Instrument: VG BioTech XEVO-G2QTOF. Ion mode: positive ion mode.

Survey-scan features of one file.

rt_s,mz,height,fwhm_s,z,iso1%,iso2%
196,619.309,4.9e2,1,1,29,-
196,456.072,8.0e2,3,-,-,-
196,441.117,1.4e3,1,-,-,-
196,601.204,8.6e2,3,1,23,-
196,420.186,6.8e2,2,-,-,-
197,180.103,4.9e2,2,-,-,-
197,426.173,1.2e3,3,1,26,-
197,280.142,6.9e2,1,-,-,-
197,504.181,5.7e2,1,1,30,-
197,265.637,5.6e2,2,-,-,-
197,633.225,6.0e2,1,-,-,-
197,264.128,6.0e2,2,-,-,-
197,504.188,9.1e2,1,-,-,-
197,111.021,5.4e2,1,-,-,-
197,263.122,5.4e2,1,-,-,-
197,425.162,1.3e3,2,-,-,-
198,265.138,1.3e3,2,-,-,-
198,500.240,1.1e3,4,-,-,-
198,601.208,7.7e2,1,-,-,-
198,280.138,4.9e2,1,-,-,-
198,473.248,1.0e3,3,-,-,-
198,177.055,7.2e2,3,-,-,-
198,435.141,6.9e2,2,-,-,-
198,280.144,4.9e2,2,-,-,-
198,474.176,1.5e3,5,-,-,-
198,130.967,5.6e2,8,-,-,-
198,617.223,5.1e2,1,-,-,-
198,293.118,8.4e2,2,-,-,-
199,263.120,7.3e2,1,-,-,-
199,147.044,5.6e2,3,-,-,-
199,215.608,5.7e2,2,-,-,-
199,604.237,7.0e2,1,-,-,-
199,633.234,1.0e3,1,-,-,-
199,427.136,8.9e2,1,-,-,-
199,431.211,5.3e2,2,-,-,-
199,319.132,1.1e3,3,-,-,-
199,440.164,8.4e2,1,-,-,-
199,182.986,6.0e2,3,-,-,-
199,265.157,5.0e2,1,-,-,-
199,431.182,7.7e2,1,-,-,-
199,158.002,6.1e2,3,-,-,-
199,490.171,5.3e2,2,-,-,-
200,456.182,6.0e2,3,-,-,-
200,431.189,7.7e2,2,1,40,-
200,617.237,7.0e2,2,-,-,-
200,617.225,6.2e2,2,-,-,-
200,616.204,5.2e2,1,-,-,-
200,384.193,1.3e3,4,-,-,-
200,633.233,7.7e2,1,-,-,-
201,319.128,7.2e2,2,-,-,-
201,250.132,1.1e3,6,-,-,-
201,601.204,8.3e2,1,-,-,-
201,211.133,7.3e2,1,-,-,-
201,291.177,7.8e2,3,-,-,-
201,616.210,5.3e2,2,-,-,-
201,430.196,5.2e2,1,-,-,-
201,442.094,7.8e2,2,-,-,-
201,111.020,5.5e2,1,-,-,-
201,249.124,6.0e2,2,-,-,-
201,504.278,4.8e2,1,-,-,-
201,249.096,1.3e3,6,-,-,-
201,167.107,8.2e2,2,-,-,-
202,457.184,5.2e2,1,-,-,-
202,430.217,5.9e2,1,-,-,-
202,249.128,5.1e2,1,-,-,-
202,428.149,5.4e2,1,-,-,-
202,228.132,7.8e2,1,-,-,-
202,329.116,6.6e2,1,-,-,-
202,498.216,5.8e2,3,-,-,-
202,377.150,9.7e2,1,-,-,-
202,504.270,6.3e2,1,-,-,-
202,498.228,8.1e2,2,-,-,-
202,191.107,1.6e3,3,-,-,-
203,616.212,5.4e2,1,-,-,-
203,181.050,5.0e2,1,-,-,-
203,468.215,1.5e3,3,1,27,-
203,504.274,4.8e2,1,-,-,-
203,329.112,8.5e2,3,-,-,-
203,110.021,6.0e2,4,-,-,-
203,425.167,5.4e2,1,-,-,-
203,377.146,1.1e3,2,-,-,-
203,441.174,5.4e2,1,-,-,-
203,456.177,5.3e2,2,-,-,-
203,470.226,1.3e3,1,-,-,-
203,492.245,9.1e2,2,-,-,-
203,633.234,7.3e2,2,-,-,-
203,393.059,1.4e3,3,-,-,-
204,449.033,6.6e2,1,-,-,-
204,470.232,1.4e3,1,-,-,-
204,449.041,1.1e3,2,1,22,-
204,181.050,9.0e2,2,-,-,-
204,139.040,4.8e2,2,-,-,-
204,353.089,1.6e3,3,-,-,-
204,391.044,9.2e2,1,1,25,-
204,430.202,4.9e2,1,-,-,-
204,354.094,6.6e2,2,-,-,-
204,398.145,5.8e2,2,-,-,-
204,470.227,1.5e3,2,-,-,-
204,958.322,1.1e3,2,1,28,-
204,606.220,6.4e2,1,-,-,-
204,502.241,5.5e2,1,-,-,-
204,456.185,5.3e2,2,-,-,-
204,209.046,5.2e2,3,-,-,-
204,249.123,4.9e2,3,-,-,-
205,391.043,9.9e2,1,-,-,-
205,955.319,7.4e2,1,-,-,-
205,342.136,6.7e2,1,-,-,-
205,384.102,1.1e3,3,-,-,-
205,955.295,1.4e3,2,1,49,-
205,456.178,5.0e2,1,-,-,-
205,130.050,4.9e2,4,-,-,-
205,601.204,1.5e3,3,-,-,-
205,430.211,8.0e2,2,-,-,-
205,429.164,7.6e2,2,-,-,-
205,206.083,5.8e2,2,-,-,-
205,391.051,5.6e2,1,-,-,-
205,249.127,4.9e2,1,-,-,-
206,149.024,4.9e2,2,-,-,-
206,430.206,6.5e2,1,-,-,-
206,470.241,5.3e2,1,-,-,-
206,645.180,5.6e2,1,-,-,-
206,626.158,5.5e2,1,-,-,-
206,341.142,7.4e2,3,-,-,-
206,179.069,6.7e2,2,-,-,-
207,503.257,5.8e2,1,-,-,-
207,456.180,5.5e2,1,-,-,-
207,179.072,7.7e2,3,-,-,-
207,500.253,6.2e2,1,-,-,-
207,501.242,5.8e2,3,-,-,-
207,353.088,5.1e2,0,-,-,-
207,502.263,1.1e3,1,-,-,-
207,341.136,8.2e2,2,-,-,-
207,432.270,4.8e2,0,-,-,-
207,158.002,5.1e2,1,-,-,-
207,644.175,1.1e3,1,-,-,-
207,130.051,6.7e2,5,-,-,-
207,225.148,5.6e2,1,-,-,-
208,650.225,8.6e2,2,1,40,-
208,151.112,6.6e2,1,-,-,-
208,229.145,9.2e2,2,-,-,-
208,425.162,1.1e3,3,1,40,-
208,429.156,1.0e3,2,-,-,-
208,212.136,8.9e2,3,-,-,-
208,650.232,7.6e2,2,-,-,-
208,193.048,4.8e2,1,-,-,-
208,163.113,4.9e2,2,-,-,-
208,387.200,4.8e2,3,-,-,-
208,193.123,1.5e3,3,-,-,-
208,456.187,6.9e2,1,2,56,-
208,280.141,6.9e2,3,-,-,-
208,225.150,7.8e2,2,-,-,-
209,189.127,9.3e2,3,-,-,-
209,428.251,6.6e2,2,-,-,-
209,456.180,7.4e2,3,-,-,-
209,428.244,4.9e2,1,-,-,-
209,429.150,8.0e2,1,-,-,-
209,388.142,5.1e2,3,-,-,-
209,617.228,5.1e2,1,-,-,-
209,250.132,8.5e2,4,-,-,-
209,436.104,6.6e2,2,-,-,-
209,133.100,5.5e2,1,-,-,-
209,135.118,5.1e2,2,-,-,-
209,400.217,1.2e3,2,1,16,-
209,370.131,1.1e3,3,-,-,-
209,149.096,5.7e2,4,-,-,-
209,498.216,5.5e2,1,-,-,-
209,432.262,5.3e2,1,-,-,-
209,158.004,5.3e2,6,-,-,-
209,295.103,5.9e2,2,-,-,-
209,609.172,6.2e2,1,-,-,-
210,429.145,5.1e2,1,-,-,-
210,111.021,5.2e2,1,-,-,-
210,222.616,5.8e2,1,-,-,-
210,498.222,7.2e2,2,1,33,-
210,500.235,8.2e2,1,-,-,-
211,340.117,9.4e2,1,-,-,-
211,617.223,5.6e2,1,1,44,-
211,233.085,1.2e3,3,-,-,-
211,377.064,1.1e3,3,-,-,-
211,205.590,6.2e2,3,-,-,-
211,604.217,1.1e3,2,-,-,-
211,445.226,6.0e2,2,-,-,-
211,474.180,8.7e2,2,-,-,-
211,191.085,6.7e2,2,-,-,-
211,214.605,6.1e2,3,-,-,-
211,500.240,6.0e2,4,-,-,-
212,250.131,6.5e2,4,-,-,-
212,463.156,5.9e2,1,-,-,-
212,377.072,7.6e2,1,-,-,-
212,634.238,6.9e2,3,-,-,-
212,463.162,7.5e2,2,-,-,-
212,111.021,7.2e2,1,-,-,-
212,633.230,1.4e3,4,-,-,-
213,610.168,6.6e2,3,-,-,-
213,617.231,7.8e2,3,1,29,-
213,502.236,5.7e2,1,-,-,-
213,207.102,7.5e2,2,-,-,-
214,319.083,8.4e2,1,-,-,-
214,339.107,8.4e2,1,-,-,-
214,362.172,9.9e2,2,-,-,-
